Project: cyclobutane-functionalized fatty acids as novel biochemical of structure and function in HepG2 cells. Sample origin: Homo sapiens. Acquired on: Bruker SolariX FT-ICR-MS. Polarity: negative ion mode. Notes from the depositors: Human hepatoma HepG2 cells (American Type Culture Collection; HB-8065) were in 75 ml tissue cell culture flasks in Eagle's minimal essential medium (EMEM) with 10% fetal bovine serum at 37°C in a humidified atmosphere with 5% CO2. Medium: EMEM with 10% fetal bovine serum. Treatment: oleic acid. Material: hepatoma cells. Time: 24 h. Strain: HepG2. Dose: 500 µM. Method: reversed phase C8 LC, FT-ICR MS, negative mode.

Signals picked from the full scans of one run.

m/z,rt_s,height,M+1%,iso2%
743.526,2267,9.5e4,-,-
778.534,2275,1.2e5,-,-
747.550,2276,1.2e5,-,-
827.084,2283,9.3e4,-,-
459.197,2288,6.7e4,-,-
778.533,2289,1.1e5,-,-
671.068,2291,7.1e4,-,-
1421.889,2293,9.8e4,-,-
766.523,2302,8.9e4,-,-
778.534,2304,1.0e5,-,-
827.084,2306,1.1e5,-,-
793.517,2311,9.9e4,-,-
743.527,2319,1.2e5,-,-
751.517,2323,9.3e4,-,-
1397.892,2327,1.0e5,-,-
747.550,2331,1.2e5,-,-
855.575,2334,8.7e4,-,-
827.086,2335,9.9e4,-,-
804.548,2341,1.1e5,-,-
671.068,2343,1.1e5,-,-
827.084,2345,1.1e5,-,-
1451.926,2353,1.1e5,-,-
747.550,2355,1.1e5,-,-
766.523,2361,1.0e5,-,-
671.069,2361,8.7e4,-,-
743.527,2363,1.0e5,-,-
751.516,2373,9.1e4,-,-
1451.922,2375,1.2e5,-,-
819.530,2378,1.1e5,-,-
766.523,2382,9.6e4,-,-
671.068,2386,1.0e5,-,-
827.083,2390,1.2e5,-,-
743.527,2391,1.1e5,-,-
855.574,2394,1.2e5,-,-
804.548,2409,6.9e4,-,-
671.069,2411,8.0e4,-,-
855.574,2412,1.1e5,-,-
747.550,2413,1.1e5,-,-
827.085,2421,1.0e5,-,-
1425.909,2423,1.2e5,-,-
671.069,2424,1.2e5,-,-
1373.882,2426,1.1e5,-,-
830.561,2434,1.1e5,-,-
855.574,2439,1.0e5,-,-
766.523,2441,1.0e5,-,-
747.550,2448,9.2e4,-,-
671.069,2456,1.1e5,-,-
459.196,2456,7.1e4,-,-
743.527,2462,1.1e5,-,-
751.516,2463,9.1e4,-,-
747.550,2467,8.9e4,-,-
827.084,2467,7.7e4,-,-
788.506,2468,7.0e4,-,-
1372.883,2469,1.2e5,-,-
459.197,2473,7.9e4,-,-
650.338,2478,6.1e4,-,-
747.550,2484,1.0e5,-,-
1398.892,2486,1.1e5,-,-
1426.922,2487,9.3e4,-,-
827.085,2491,1.1e5,-,-
671.068,2495,9.8e4,-,-
1372.876,2501,1.0e5,-,-
1453.940,2506,1.2e5,-,-
747.551,2512,9.2e4,-,-
827.084,2517,1.1e5,-,-
671.069,2527,1.0e5,-,-
804.549,2539,1.2e5,-,-
1401.910,2545,1.2e5,-,-
765.509,2545,7.9e4,-,-
738.493,2546,7.9e4,-,-
827.085,2554,1.2e5,-,-
1428.929,2556,1.2e5,-,-
740.508,2557,1.2e5,-,-
671.069,2558,1.1e5,-,-
750.569,2566,1.2e5,-,-
804.548,2567,9.4e4,-,-
1428.930,2572,1.1e5,-,-
740.508,2588,1.1e5,-,-
751.516,2593,7.2e4,-,-
740.508,2599,9.9e4,-,-
827.086,2601,1.2e5,-,-
738.492,2613,8.6e4,-,-
750.568,2618,1.0e5,-,-
671.069,2630,1.1e5,-,-
827.083,2640,9.3e4,-,-
714.494,2649,7.4e4,-,-
1453.935,2662,8.5e4,-,-
738.493,2664,6.7e4,-,-
1452.936,2666,1.1e5,-,-
827.084,2667,9.2e4,-,-
1428.934,2676,9.2e4,-,-
830.565,2682,9.5e4,-,-
804.547,2683,8.4e4,-,-
827.085,2684,1.2e5,-,-
768.539,2686,8.1e4,-,-
671.069,2688,1.1e5,-,-
738.493,2694,9.3e4,-,-
714.493,2716,8.2e4,-,-
671.069,2722,9.6e4,-,-
750.513,2725,1.2e5,-,-
827.084,2726,1.2e5,-,-
765.510,2726,9.8e4,-,-
830.574,2739,1.0e5,-,-
671.069,2748,1.2e5,-,-
1400.910,2748,1.1e5,-,-
768.538,2751,1.1e5,-,-
1399.908,2754,9.5e4,-,-
827.085,2763,1.1e5,-,-
459.197,2774,7.2e4,-,-
741.512,2776,7.4e4,-,-
765.510,2779,8.9e4,-,-
650.620,2781,8.7e4,-,-
671.069,2788,9.6e4,-,-
827.084,2794,1.1e5,-,-
714.494,2803,1.0e5,-,-
671.069,2806,1.0e5,-,-
768.539,2821,7.5e4,-,-
671.069,2832,9.4e4,-,-
750.569,2834,1.1e5,-,-
769.541,2844,8.1e4,-,-
459.198,2850,5.3e4,-,-
768.538,2854,9.8e4,-,-
767.527,2854,8.3e4,-,-
1455.957,2858,1.2e5,-,-
827.086,2873,1.2e5,-,-
671.069,2876,1.2e5,-,-
831.576,2878,9.5e4,-,-
855.573,2883,1.0e5,-,-
767.526,2884,9.9e4,-,-
750.513,2889,9.7e4,-,-
714.495,2889,8.1e4,-,-
744.528,2889,7.2e4,-,-
671.069,2892,9.8e4,-,-
716.510,2893,9.2e4,-,-
764.507,2895,1.2e5,-,-
651.355,2904,6.4e4,-,-
767.525,2906,1.1e5,-,-
651.404,2907,7.3e4,-,-
750.513,2908,9.8e4,-,-
714.493,2910,8.3e4,-,-
831.574,2912,1.0e5,-,-
744.528,2913,8.7e4,-,-
764.506,2916,8.7e4,-,-
716.509,2918,1.0e5,-,-
768.540,2920,9.6e4,-,-
671.069,2927,9.4e4,-,-
1455.955,2929,1.2e5,-,-
671.068,2935,8.7e4,-,-
764.507,2936,9.6e4,-,-
750.569,2943,1.2e5,-,-
767.525,2944,9.4e4,-,-
716.509,2946,1.2e5,-,-
777.530,2949,1.1e5,-,-
764.506,2949,8.7e4,-,-
831.575,2952,1.0e5,-,-
750.514,2954,9.4e4,-,-
671.069,2958,9.3e4,-,-
804.559,2973,1.0e5,-,-
750.513,2978,9.2e4,-,-
671.069,2980,8.7e4,-,-
1429.941,2986,1.0e5,-,-
827.085,2993,1.2e5,-,-
764.506,2994,8.8e4,-,-
750.513,2995,1.1e5,-,-
768.538,2996,1.0e5,-,-
855.574,2997,1.0e5,-,-
1455.963,2999,9.8e4,-,-
744.542,3000,9.6e4,-,-
459.197,3006,6.9e4,-,-
718.525,3008,9.3e4,-,-
718.526,3017,7.4e4,-,-
750.514,3018,8.8e4,-,-
810.508,3020,8.4e4,-,-
740.508,3022,1.1e5,-,-
671.069,3025,1.1e5,-,-
766.523,3031,1.1e5,-,-
1402.931,3037,8.9e4,-,-
816.557,3039,7.7e4,-,-
768.538,3046,8.9e4,-,-
714.493,3060,8.8e4,-,-
1402.924,3061,7.9e4,-,-
751.571,3070,1.1e5,-,-
817.562,3074,1.1e5,-,-
767.525,3074,9.7e4,-,-
764.507,3075,1.2e5,-,-
276.204,3075,6.7e4,-,-
717.513,3077,8.4e4,-,-
856.574,3081,1.0e5,-,-
223.037,3083,6.3e4,-,-
1034.521,3085,1.1e5,-,-
880.584,3085,1.0e5,-,-
830.539,3091,1.2e5,-,-
981.100,3091,1.1e5,-,-
940.526,3091,9.4e4,-,-
277.210,3093,1.0e5,-,-
268.203,3093,9.7e4,-,-
828.086,3093,8.1e4,-,-
751.572,3098,1.2e5,-,-
764.528,3099,1.1e5,-,-
650.248,3117,9.2e4,-,-
981.101,3159,1.1e5,-,-
982.100,3167,9.3e4,-,-
981.101,3193,1.0e5,-,-
650.687,3194,7.1e4,-,-
650.472,3224,6.2e4,-,-
671.068,3242,1.1e5,-,-
650.490,3245,7.1e4,-,-
671.070,3251,1.2e5,-,-
981.099,3258,1.1e5,-,-
649.543,3267,7.6e4,-,-
981.104,3286,1.2e5,-,-
981.100,3299,1.1e5,-,-
650.274,3380,7.0e4,-,-
981.102,3389,9.1e4,-,-
981.100,3458,9.1e4,-,-
828.085,3465,7.7e4,-,-
649.868,3476,5.7e4,-,-
650.386,3483,6.3e4,-,-
981.100,3500,9.7e4,-,-
981.100,3531,1.0e5,-,-
